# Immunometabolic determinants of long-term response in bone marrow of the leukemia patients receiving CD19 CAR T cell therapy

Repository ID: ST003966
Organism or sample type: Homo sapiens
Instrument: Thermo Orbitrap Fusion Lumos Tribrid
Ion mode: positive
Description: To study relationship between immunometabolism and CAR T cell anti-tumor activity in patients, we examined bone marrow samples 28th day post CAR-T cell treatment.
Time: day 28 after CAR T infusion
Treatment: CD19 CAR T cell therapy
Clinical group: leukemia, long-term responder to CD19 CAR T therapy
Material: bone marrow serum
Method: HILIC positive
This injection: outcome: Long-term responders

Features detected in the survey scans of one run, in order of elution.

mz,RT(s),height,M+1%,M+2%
279.0840,395,3.7e5,-,-
166.1567,395,2.9e5,-,-
248.0427,395,2.4e5,-,-
299.0458,395,1.9e5,-,-
120.0443,395,1.9e5,-,-
121.1575,395,1.7e5,-,-
119.0895,395,1.5e6,-,-
80.1310,395,4.9e5,-,-
82.0651,395,2.1e5,-,-
231.0741,396,1.1e6,-,-
94.0651,396,9.1e5,-,-
136.0756,396,6.8e5,12,-
174.0548,396,2.5e5,-,-
287.1967,396,1.6e6,15,-
253.0560,396,6.4e5,-,-
203.1504,396,3.8e5,-,-
158.0671,396,3.0e5,-,-
313.0615,396,2.2e5,-,-
131.0834,396,2.1e5,-,-
585.2702,396,1.8e5,-,-
247.0480,396,1.8e5,-,-
261.1809,397,1.2e6,13,-
182.0578,397,5.1e5,-,-
102.0549,397,3.3e5,-,-
230.1390,397,3.0e5,-,-
283.1629,397,1.9e5,-,-
177.0692,397,1.9e5,-,-
166.0834,397,1.9e6,-,-
203.0526,397,1.5e6,-,-
178.0862,397,4.3e5,-,-
177.1346,397,4.0e5,-,-
219.0266,397,2.0e5,-,-
188.1393,397,1.9e5,-,-
130.0906,398,7.4e5,-,-
130.0919,398,5.7e5,-,-
130.0944,398,2.4e5,-,-
180.0491,398,2.0e5,-,-
178.2869,398,1.8e5,-,-
112.0757,398,1.7e5,-,-
126.1364,399,5.7e5,-,-
85.0284,399,5.1e5,-,-
174.0501,399,3.9e5,-,-
240.1208,399,3.5e5,-,-
220.1808,399,2.6e5,-,-
306.0810,399,2.2e5,-,-
302.1966,399,1.8e5,-,-
120.0805,399,1.8e6,-,-
199.1012,400,4.8e5,-,-
169.0667,400,4.6e5,-,-
301.1695,400,4.5e5,-,-
156.0421,400,1.3e6,-,-
125.1072,400,6.9e5,-,-
104.1069,400,5.5e5,-,-
217.1047,400,4.0e5,-,-
263.1391,400,3.8e5,-,-
162.1237,400,2.0e5,-,-
126.1025,401,5.1e5,-,-
287.0457,401,2.8e5,-,-
216.0543,401,2.0e5,-,-
89.0345,402,7.4e5,-,-
80.9478,402,2.2e5,-,-
284.0990,402,1.7e5,-,-
114.0914,403,8.2e5,-,-
260.1493,403,6.4e5,-,-
265.1118,403,4.2e5,-,-
240.1020,404,9.6e5,17,12
308.0894,404,6.1e5,19,-
397.0795,404,4.9e5,-,-
403.0878,404,2.6e5,-,-
104.9923,404,2.2e5,-,-
269.0809,404,2.0e5,-,-
223.0754,404,1.8e5,-,-
381.1055,404,1.5e6,20,-
359.1244,404,4.0e5,16,-
330.0713,404,3.1e5,-,-
118.0652,404,2.1e5,-,-
148.0968,405,9.6e5,-,-
118.1225,405,6.7e5,-,-
231.0840,405,6.0e5,-,-
163.0536,405,3.9e5,-,-
179.0048,405,3.5e5,-,-
210.9931,406,4.4e5,-,-
98.0964,406,3.9e5,-,-
80.0494,406,3.7e5,-,-
228.1960,406,2.3e5,-,-
79.0416,406,2.2e5,-,-
209.1020,406,2.1e5,-,-
344.2067,406,2.1e5,-,-
300.1556,406,1.2e6,14,-
322.1374,406,7.7e5,-,-
176.0658,406,7.4e5,10,-
301.0613,406,6.4e5,11,-
228.0198,406,6.2e5,-,-
145.0760,406,6.1e5,-,-
218.0925,406,5.5e5,15,-
248.0427,406,3.7e5,-,-
157.9746,406,3.6e5,-,-
245.0371,406,2.9e5,-,-
133.0989,406,2.7e5,-,-
430.1616,406,2.6e5,-,-
319.1163,406,2.0e5,-,-
337.1427,406,2.0e5,-,-
186.9933,406,1.9e5,-,-
203.0526,407,2.0e6,9,-
112.0617,407,3.8e5,-,-
407.1384,407,3.6e5,-,-
203.0815,407,3.5e5,-,-
111.0165,407,3.1e5,-,-
341.0979,407,2.5e5,-,-
230.0700,407,2.3e5,-,-
219.0267,407,2.2e5,-,-
445.1775,407,2.1e5,-,-
233.0633,407,2.1e5,-,-
174.1237,407,1.9e5,-,-
226.1803,407,1.9e5,-,-
432.2381,407,1.9e5,-,-
89.0345,407,1.8e6,-,-
181.0285,407,9.9e5,7,-
122.0811,407,6.3e5,-,-
294.1338,407,3.5e5,20,-
162.9070,407,3.4e5,-,-
98.0712,407,3.1e5,-,-
266.1387,407,2.6e5,-,-
91.0502,407,2.5e5,-,-
100.0869,407,2.1e5,-,-
229.0038,407,1.8e5,-,-
140.0019,408,1.7e6,5,-
199.0012,408,1.5e6,7,44
98.0964,408,6.2e5,-,-
88.0757,408,6.0e5,-,-
362.1512,408,5.1e5,-,-
75.0553,408,3.8e5,-,-
200.0230,408,3.7e5,-,-
139.9879,408,2.9e5,-,-
220.1333,408,2.0e5,-,-
554.9050,408,1.7e5,-,-
125.1073,408,9.6e5,-,-
83.0604,408,7.5e5,-,-
124.0869,408,5.3e5,-,-
72.0807,408,4.7e5,-,-
130.0975,408,3.3e5,-,-
237.0870,408,2.8e5,-,-
158.0124,408,2.5e5,-,-
104.1070,409,4.9e5,-,-
225.2076,409,1.8e5,-,-
192.0398,410,3.4e5,-,-
182.0578,410,1.6e6,-,-
94.9296,410,1.1e6,-,-
290.8839,410,1.1e6,-,-
114.8929,410,1.0e6,-,-
305.9907,410,9.4e5,-,-
329.2091,410,7.3e5,-,-
294.9297,410,7.1e5,-,-
403.9678,410,7.1e5,-,-
243.0014,410,5.3e5,-,-
182.8883,410,5.0e5,-,-
373.2349,410,4.9e5,-,-
210.0118,410,4.6e5,-,-
241.9980,410,3.9e5,-,-
316.0947,410,3.3e5,-,-
424.2827,410,3.1e5,-,-
330.7880,410,2.9e5,-,-
219.9468,410,2.9e5,-,-
277.1047,410,2.9e5,-,-
332.0896,410,2.8e5,-,-
437.2068,410,2.6e5,-,-
357.2401,410,2.3e5,-,-
261.0737,410,2.0e5,-,-
310.8475,411,1.2e6,-,-
234.8092,411,2.1e5,-,-
237.8915,411,2.0e5,-,-
116.8909,411,1.8e5,-,-
386.8656,411,2.1e5,-,-
434.8677,412,1.8e6,-,-
264.9278,412,9.0e5,-,-
79.9897,412,5.4e5,-,-
728.7986,412,4.3e5,-,-
506.8011,412,4.2e5,-,-
460.8822,412,4.2e5,-,-
408.8247,412,2.9e5,-,-
288.8892,412,2.4e5,-,-
558.8583,412,2.4e5,-,-
122.9245,412,2.4e5,-,-
164.9351,412,2.3e5,-,-
83.7224,412,2.1e5,-,-
83.7237,412,2.0e5,-,-
276.9847,412,1.7e5,-,-
532.8448,413,1.7e6,12,10
362.9048,413,1.5e6,9,29
140.9363,413,1.1e6,-,-
178.2883,413,9.0e5,-,-
318.8787,413,8.7e5,-,-
630.8218,413,8.6e5,-,-
334.8685,413,5.2e5,-,-
83.2229,413,4.9e5,-,-
504.8036,413,4.4e5,-,-
220.9017,413,4.1e5,-,-
83.2244,413,3.9e5,-,-
236.9012,413,3.9e5,-,-
320.8771,413,3.8e5,-,-
